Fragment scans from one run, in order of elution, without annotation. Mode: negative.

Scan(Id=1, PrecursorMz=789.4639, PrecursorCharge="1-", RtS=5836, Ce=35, mass_to_charge=[690.463,630.094,613.335,552.479,552.190,539.270,538.282,537.278,533.224,490.246,399.738,381.024,315.705,251.191], RelativeIntensity=[4,4,5,11,5,100,13,5,31,6,6,14,7,6])

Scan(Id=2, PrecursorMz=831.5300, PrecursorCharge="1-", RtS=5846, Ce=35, mass_to_charge=[771.571,770.572,553.280,552.497,409.267,315.714,255.232], RelativeIntensity=[3,100,11,6,3,3,3])

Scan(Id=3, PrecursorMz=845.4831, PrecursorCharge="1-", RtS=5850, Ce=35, mass_to_charge=[789.675,789.286,699.448,690.633,553.409,552.512,460.426,409.267,381.045,341.950,335.027,334.890,315.721,315.143], RelativeIntensity=[3,8,100,14,9,12,5,8,8,3,3,3,5,3])

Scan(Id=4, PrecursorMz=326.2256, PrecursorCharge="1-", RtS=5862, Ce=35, mass_to_charge=[323.820,311.098,288.904,282.689,281.249,261.222,257.154,250.799,242.132,183.012,135.045,129.897,129.894,79.029], RelativeIntensity=[12,14,9,8,22,21,48,10,57,100,86,8,8,11])

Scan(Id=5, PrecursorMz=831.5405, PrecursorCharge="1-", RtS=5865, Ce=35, mass_to_charge=[771.578,770.572,575.262,553.433,553.279,552.492,424.997,409.259,405.269,391.226,381.031,368.329,368.222,315.715], RelativeIntensity=[13,100,4,3,12,8,5,3,2,4,4,3,2,4])

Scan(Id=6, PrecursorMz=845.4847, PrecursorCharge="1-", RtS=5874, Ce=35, mass_to_charge=[700.452,699.448,690.645,690.567,682.444,681.437,650.010,554.416,553.412,552.507,552.459,535.401,526.203,480.412], RelativeIntensity=[81,100,2,3,4,3,2,7,11,3,3,3,3,3])

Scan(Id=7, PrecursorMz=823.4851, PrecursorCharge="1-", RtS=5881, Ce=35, mass_to_charge=[789.287,674.003,629.290,552.504,480.547,478.272,394.653,315.723,298.721,296.692,296.156,276.257,242.989,222.772], RelativeIntensity=[73,31,45,50,36,40,49,100,32,29,29,64,39,34])

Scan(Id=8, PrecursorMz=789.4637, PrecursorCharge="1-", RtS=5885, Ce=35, mass_to_charge=[690.649,630.771,552.523,540.275,539.270,533.225,494.927,492.396,479.005,409.278,334.950,315.731,227.004,221.012], RelativeIntensity=[16,6,18,27,100,33,5,5,6,15,5,11,7,6])

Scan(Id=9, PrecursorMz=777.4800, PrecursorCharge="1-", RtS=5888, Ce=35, mass_to_charge=[744.595,709.608,690.618,671.965,671.379,580.874,552.498,544.299,441.963,421.814,381.033,315.715,249.180,228.053], RelativeIntensity=[17,17,50,21,19,17,100,20,19,21,45,39,25,19])

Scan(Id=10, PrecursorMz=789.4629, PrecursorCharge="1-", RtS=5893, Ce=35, mass_to_charge=[782.362,735.930,690.606,649.943,552.504,552.467,539.270,538.279,537.275,533.222,425.002,381.025,354.083,334.833], RelativeIntensity=[6,5,16,7,9,9,100,15,11,32,8,9,5,8])

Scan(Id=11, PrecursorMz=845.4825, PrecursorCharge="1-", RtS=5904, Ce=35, mass_to_charge=[699.448,681.438,553.412], RelativeIntensity=[100,3,11])

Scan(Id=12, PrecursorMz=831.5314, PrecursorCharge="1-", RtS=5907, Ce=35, mass_to_charge=[789.290,770.572,727.365,690.624,659.260,649.960,635.857,553.279,552.507,552.400,526.097,381.041,315.717,255.233], RelativeIntensity=[5,100,2,4,2,3,2,10,8,2,2,7,3,2])

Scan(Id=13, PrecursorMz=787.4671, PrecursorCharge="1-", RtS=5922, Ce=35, mass_to_charge=[726.503,690.613,552.496,537.274,536.939,531.229,502.510,502.268,409.259,389.140,381.035,347.114,290.791,263.097], RelativeIntensity=[22,32,37,100,9,24,8,22,27,8,23,11,12,12])

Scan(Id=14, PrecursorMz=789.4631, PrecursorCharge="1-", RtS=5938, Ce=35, mass_to_charge=[690.631,611.433,552.510,540.272,539.392,539.270,534.223,533.223,532.774,318.848,318.818,309.883,287.321,287.254], RelativeIntensity=[14,4,10,26,4,100,10,30,5,4,5,5,5,4])

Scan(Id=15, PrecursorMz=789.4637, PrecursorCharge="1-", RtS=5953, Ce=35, mass_to_charge=[690.615,690.362,552.488,539.270,538.279,537.274,533.224,532.230,480.443,420.221,409.258,350.086,315.710,227.004], RelativeIntensity=[17,5,14,100,13,10,31,7,7,4,9,5,7,9])

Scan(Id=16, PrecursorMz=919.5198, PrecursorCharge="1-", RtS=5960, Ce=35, mass_to_charge=[773.486,755.475,552.494,505.282,487.270], RelativeIntensity=[100,5,2,8,4])

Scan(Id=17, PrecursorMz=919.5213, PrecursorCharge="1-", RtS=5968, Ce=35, mass_to_charge=[774.489,773.486,756.476,755.477,506.285,505.281,487.271], RelativeIntensity=[51,100,2,4,4,12,5])

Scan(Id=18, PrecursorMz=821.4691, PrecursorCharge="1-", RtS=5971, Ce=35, mass_to_charge=[775.457,690.651,648.421,581.584,572.113,502.296,502.054,480.182,472.229,470.972,411.069,410.717,409.280,297.911], RelativeIntensity=[41,100,34,26,22,60,28,28,33,25,21,21,70,24])

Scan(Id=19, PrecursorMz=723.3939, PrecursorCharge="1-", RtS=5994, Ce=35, mass_to_charge=[690.637,682.429,677.396,677.020,676.962,661.489,649.974,577.892,552.505,526.177,502.280,409.267,298.161,249.187], RelativeIntensity=[78,23,100,20,21,20,30,18,70,41,39,62,19,36])

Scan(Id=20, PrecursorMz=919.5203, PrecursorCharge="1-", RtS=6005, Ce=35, mass_to_charge=[773.486,755.477,690.642,505.281,487.271], RelativeIntensity=[100,5,3,7,4])

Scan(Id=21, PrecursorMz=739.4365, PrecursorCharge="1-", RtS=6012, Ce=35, mass_to_charge=[690.646,678.440,476.280,458.268,280.236,279.233], RelativeIntensity=[4,9,4,9,10,100])

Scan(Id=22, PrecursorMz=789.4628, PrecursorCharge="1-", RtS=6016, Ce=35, mass_to_charge=[778.406,690.641,552.516,539.270,538.278,537.274,533.390,533.222,532.229,460.434,315.725,257.845,227.003,218.239], RelativeIntensity=[3,13,13,100,14,8,3,39,5,4,5,2,7,2])

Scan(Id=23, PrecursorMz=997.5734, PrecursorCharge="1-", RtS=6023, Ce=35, mass_to_charge=[963.107,962.257,872.460,789.679,789.259,690.609,690.341,590.793,581.654,552.492,526.122,455.224,315.710,293.265], RelativeIntensity=[17,18,19,17,51,100,19,28,25,91,26,19,45,19])

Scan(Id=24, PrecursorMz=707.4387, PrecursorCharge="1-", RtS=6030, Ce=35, mass_to_charge=[690.597,690.458,677.703,668.122,640.091,552.482,545.866,544.632,526.252,502.257,460.400,449.913,277.217,242.862], RelativeIntensity=[100,32,23,20,19,99,27,18,22,46,21,23,35,21])

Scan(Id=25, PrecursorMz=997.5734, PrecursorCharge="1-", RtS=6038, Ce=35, mass_to_charge=[944.956,874.938,789.266,786.917,690.606,613.918,613.720,552.490,526.209,502.268,409.248,381.047,332.684,315.724], RelativeIntensity=[34,37,77,47,80,36,38,100,79,70,45,33,45,36])

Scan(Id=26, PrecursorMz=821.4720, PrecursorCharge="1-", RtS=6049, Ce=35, mass_to_charge=[789.250,775.466,774.995,762.205,570.638,563.296,552.497,533.886,533.847,522.212,381.023,276.242,269.312,263.087], RelativeIntensity=[16,100,8,6,7,6,6,6,6,6,20,11,7,8])

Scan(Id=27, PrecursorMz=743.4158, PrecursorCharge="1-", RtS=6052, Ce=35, mass_to_charge=[724.496,714.710,552.498,514.731,507.272,506.260,505.343,505.258,490.926,460.415,413.213,412.211,315.715,279.232], RelativeIntensity=[7,4,17,6,22,42,4,29,6,9,12,100,11,7])

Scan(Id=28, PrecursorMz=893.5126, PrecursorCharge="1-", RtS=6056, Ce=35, mass_to_charge=[856.695,850.003,820.048,668.833,566.975,552.504,552.368,526.142,465.812,348.729,315.721,244.109,239.850,239.795], RelativeIntensity=[44,61,25,29,30,100,22,27,34,25,45,29,24,24])

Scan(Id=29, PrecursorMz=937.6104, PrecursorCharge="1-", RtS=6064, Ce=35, mass_to_charge=[921.799,849.990,849.867,828.185,683.526,556.921,556.491,552.539,502.282,494.389,425.011,381.044,371.390,315.723], RelativeIntensity=[55,33,15,13,100,14,15,16,23,13,22,44,22,27])

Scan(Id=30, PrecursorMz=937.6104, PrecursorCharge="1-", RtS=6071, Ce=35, mass_to_charge=[922.800,921.793,921.172,920.832,849.980,792.726,685.536,684.533,683.528,571.740,552.500,437.856,407.181,251.139], RelativeIntensity=[67,38,9,27,23,10,29,100,79,9,45,11,10,12])

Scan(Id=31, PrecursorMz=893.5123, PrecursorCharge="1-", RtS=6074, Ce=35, mass_to_charge=[849.970,789.271,613.807,581.494,552.492,502.565,502.044,472.878,381.033,309.860,277.845,275.953,268.260,256.976], RelativeIntensity=[52,69,21,19,100,26,21,20,96,30,21,19,40,33])

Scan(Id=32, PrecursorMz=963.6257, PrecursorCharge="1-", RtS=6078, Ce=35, mass_to_charge=[850.473,849.980,789.270,609.613,581.143,552.498,503.293,487.369,465.425,424.734,394.932,369.312,306.064,306.046], RelativeIntensity=[27,27,76,24,19,100,23,18,23,23,23,29,19,18])

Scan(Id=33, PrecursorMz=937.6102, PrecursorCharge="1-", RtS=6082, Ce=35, mass_to_charge=[923.793,922.792,905.609,690.617,687.055,686.536,685.530,684.532,683.537,552.499,502.268,460.414,426.675,315.716], RelativeIntensity=[75,64,24,79,18,32,81,100,29,34,19,28,22,23])

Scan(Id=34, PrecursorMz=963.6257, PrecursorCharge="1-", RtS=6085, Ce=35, mass_to_charge=[850.008,690.630,665.885,648.459,648.219,624.604,613.871,593.434,552.510,526.169,502.282,440.042,428.246,366.390], RelativeIntensity=[70,100,20,21,20,21,40,22,52,59,43,23,25,25])

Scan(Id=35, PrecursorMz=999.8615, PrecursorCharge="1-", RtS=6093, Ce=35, mass_to_charge=[960.368,920.836,869.812,849.993,849.232,789.677,789.286,716.701,606.979,552.502,470.535,311.662,297.777,290.750], RelativeIntensity=[20,47,24,56,22,25,43,35,24,100,25,18,18,22])

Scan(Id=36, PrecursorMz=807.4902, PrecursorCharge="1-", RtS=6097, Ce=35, mass_to_charge=[789.277,767.349,750.219,736.410,681.703,627.273,592.523,502.279,464.212,440.026,315.720,274.329,267.290,210.227], RelativeIntensity=[100,31,53,28,61,31,28,59,39,29,62,31,36,31])

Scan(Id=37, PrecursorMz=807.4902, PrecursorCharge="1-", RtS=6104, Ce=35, mass_to_charge=[789.300,750.835,658.866,657.564,596.487,596.408,525.977,525.638,502.286,460.176,423.906,361.390,315.722,256.984], RelativeIntensity=[100,36,36,34,33,40,36,43,99,42,35,47,94,35])

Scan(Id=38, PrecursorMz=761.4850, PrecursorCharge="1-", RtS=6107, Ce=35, mass_to_charge=[714.503,708.784,649.899,552.500,515.527,450.240,388.355,370.076,348.857,348.405,292.200,250.201,250.065,215.750], RelativeIntensity=[100,19,19,54,18,18,21,19,28,23,21,23,18,18])

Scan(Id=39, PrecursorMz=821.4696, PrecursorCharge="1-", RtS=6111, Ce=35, mass_to_charge=[789.289,756.320,649.985,613.875,581.060,552.507,538.265,537.684,502.291,383.215,381.056,315.721,292.212,251.746], RelativeIntensity=[53,31,56,39,29,100,34,31,94,30,39,62,37,43])

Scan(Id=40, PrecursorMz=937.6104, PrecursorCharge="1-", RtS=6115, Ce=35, mass_to_charge=[935.786,934.014,921.797,920.817,789.576,789.280,711.542,690.626,685.536,683.529,552.501,425.002,367.278,346.424], RelativeIntensity=[8,6,61,17,6,15,12,31,17,100,27,9,6,6])

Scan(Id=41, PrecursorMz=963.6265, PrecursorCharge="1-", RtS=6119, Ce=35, mass_to_charge=[920.802,736.170,733.070,732.487,719.868,650.076,597.798,552.491,526.159,502.262,499.152,396.164,315.713,274.246], RelativeIntensity=[58,24,25,27,22,22,24,100,32,46,25,27,40,32])

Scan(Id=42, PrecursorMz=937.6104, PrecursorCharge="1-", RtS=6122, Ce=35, mass_to_charge=[923.811,922.799,921.798,920.824,849.999,700.571,690.630,686.552,685.537,684.532,683.531,552.486,526.223,480.420], RelativeIntensity=[15,71,43,10,16,17,29,14,29,100,98,13,19,15])

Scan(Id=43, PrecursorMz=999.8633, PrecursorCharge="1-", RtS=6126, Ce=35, mass_to_charge=[975.804,920.848,850.020,789.306,581.379,552.670,552.516,502.289,492.932,492.826,425.013,369.849,315.724,288.882], RelativeIntensity=[25,43,40,59,18,21,100,55,18,19,30,20,53,25])

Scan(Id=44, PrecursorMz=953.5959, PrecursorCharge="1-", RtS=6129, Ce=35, mass_to_charge=[937.827,920.839,849.996,789.291,699.562,690.671,665.779,650.050,613.870,552.510,478.207,431.037,381.033,315.733], RelativeIntensity=[84,8,10,9,100,7,5,6,5,11,5,4,5,7])

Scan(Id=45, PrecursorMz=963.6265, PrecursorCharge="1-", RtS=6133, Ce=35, mass_to_charge=[850.018,823.479,789.304,760.879,716.047,715.858,715.564,649.711,581.625,552.514,409.274,389.660,330.143,328.658], RelativeIntensity=[49,28,76,25,21,29,25,21,24,100,70,22,22,21])

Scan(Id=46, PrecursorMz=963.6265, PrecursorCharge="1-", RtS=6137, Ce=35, mass_to_charge=[910.145,850.022,789.871,789.309,690.204,616.823,552.513,540.859,540.385,506.364,505.827,502.291,423.683,409.275], RelativeIntensity=[31,62,19,67,19,21,100,22,21,23,20,51,28,54])

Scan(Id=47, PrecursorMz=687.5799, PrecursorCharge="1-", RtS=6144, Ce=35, mass_to_charge=[649.154,641.575,639.618,552.519,552.473,502.268,460.406,409.269,409.248,359.237,281.248,273.791,252.996,181.161], RelativeIntensity=[8,100,7,10,9,10,11,9,12,7,11,11,8,7])

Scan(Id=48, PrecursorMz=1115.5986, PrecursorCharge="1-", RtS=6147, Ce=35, mass_to_charge=[1104.985,1104.022,920.809,865.572,849.956,843.085,835.871,644.359,613.857,552.504,502.268,480.420,441.995,409.250], RelativeIntensity=[100,35,65,36,37,59,32,53,43,66,86,32,42,67])

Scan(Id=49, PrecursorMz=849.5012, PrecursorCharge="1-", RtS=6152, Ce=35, mass_to_charge=[837.844,837.401,703.470,702.731,702.468,701.464,690.805,690.647,685.463,684.462,552.522,459.400,425.028,261.033], RelativeIntensity=[3,3,68,3,100,19,3,7,5,7,11,3,4,3])

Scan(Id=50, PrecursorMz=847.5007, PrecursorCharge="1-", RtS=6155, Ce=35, mass_to_charge=[701.464,683.457], RelativeIntensity=[100,4])

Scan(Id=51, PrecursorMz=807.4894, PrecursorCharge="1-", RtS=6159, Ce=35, mass_to_charge=[760.499,760.200,663.335,649.625,599.181,561.116,552.505,526.289,402.748,394.651,334.805,266.743,265.784,230.215], RelativeIntensity=[70,21,21,27,28,29,100,25,24,40,23,21,27,28])

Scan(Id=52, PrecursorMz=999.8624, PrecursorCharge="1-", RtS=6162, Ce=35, mass_to_charge=[690.783,690.636,686.669,686.295,629.857,572.456,553.011,552.508,441.974,438.506,409.271,394.653,310.343,298.051], RelativeIntensity=[18,93,19,18,15,18,19,100,16,15,34,31,16,20])

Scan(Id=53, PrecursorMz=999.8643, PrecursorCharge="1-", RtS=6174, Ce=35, mass_to_charge=[984.421,983.564,847.686,597.896,502.273,499.197,498.920,480.419,480.328,409.264,381.198,381.024,361.159,361.115], RelativeIntensity=[29,33,33,46,55,29,39,43,29,100,32,27,42,30])

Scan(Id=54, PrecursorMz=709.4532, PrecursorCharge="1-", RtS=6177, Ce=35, mass_to_charge=[650.390,551.943,515.326,454.054,447.224,429.213,368.013,349.821,345.387,281.249,279.233,211.134,203.038,201.907], RelativeIntensity=[2,2,12,3,23,24,2,3,2,4,100,14,3,3])

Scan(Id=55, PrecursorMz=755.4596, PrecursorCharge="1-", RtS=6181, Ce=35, mass_to_charge=[710.454,675.046,649.825,613.961,581.656,532.057,530.809,491.855,491.690,409.261,315.717,304.236,251.843,238.910], RelativeIntensity=[72,52,38,49,41,37,37,45,52,100,81,43,39,39])

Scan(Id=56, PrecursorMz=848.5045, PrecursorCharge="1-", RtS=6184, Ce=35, mass_to_charge=[789.302,787.906,702.468,701.465,701.151,690.678,690.611,684.458,683.446,581.564,409.269,326.847,315.725,313.899], RelativeIntensity=[8,4,78,100,4,4,4,6,7,4,7,3,5,3])

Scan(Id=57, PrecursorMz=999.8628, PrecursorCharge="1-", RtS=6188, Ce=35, mass_to_charge=[983.222,955.089,914.377,914.149,737.041,577.762,577.589,577.032,526.254,417.382,417.258,409.266,389.689,371.741], RelativeIntensity=[26,24,26,25,24,26,23,25,37,29,24,100,23,27])

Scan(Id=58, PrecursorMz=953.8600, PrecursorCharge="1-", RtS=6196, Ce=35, mass_to_charge=[939.606,938.287,937.826,907.835,807.185,736.838,690.743,690.632,657.909,502.275,453.373,425.014,418.716,409.266], RelativeIntensity=[14,14,100,16,15,13,17,84,15,28,28,22,23,47])

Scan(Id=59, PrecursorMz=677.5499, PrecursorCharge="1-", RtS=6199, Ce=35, mass_to_charge=[642.299,616.978,526.187,521.185,448.294,430.919,425.013,424.321,409.271,330.666,315.725,271.011,270.969,251.146], RelativeIntensity=[26,26,29,31,26,31,47,27,100,26,57,29,45,31])

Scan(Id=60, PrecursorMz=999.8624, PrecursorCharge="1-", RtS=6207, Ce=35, mass_to_charge=[956.646,737.795,690.478,684.752,611.964,575.150,505.044,500.511,480.222,425.015,424.795,410.321,409.279,315.730], RelativeIntensity=[36,35,34,36,36,37,36,37,36,51,49,36,100,95])

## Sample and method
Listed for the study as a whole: Petroselinum crispum, blank sample
Mass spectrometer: LTQ-FT (Thermo Fisher Scientific)
Run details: tissue: shoot; organism: Petroselinum crispum; treatment: greenhouse grown, 34S labeled
Data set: LC-MS analysis of parsley
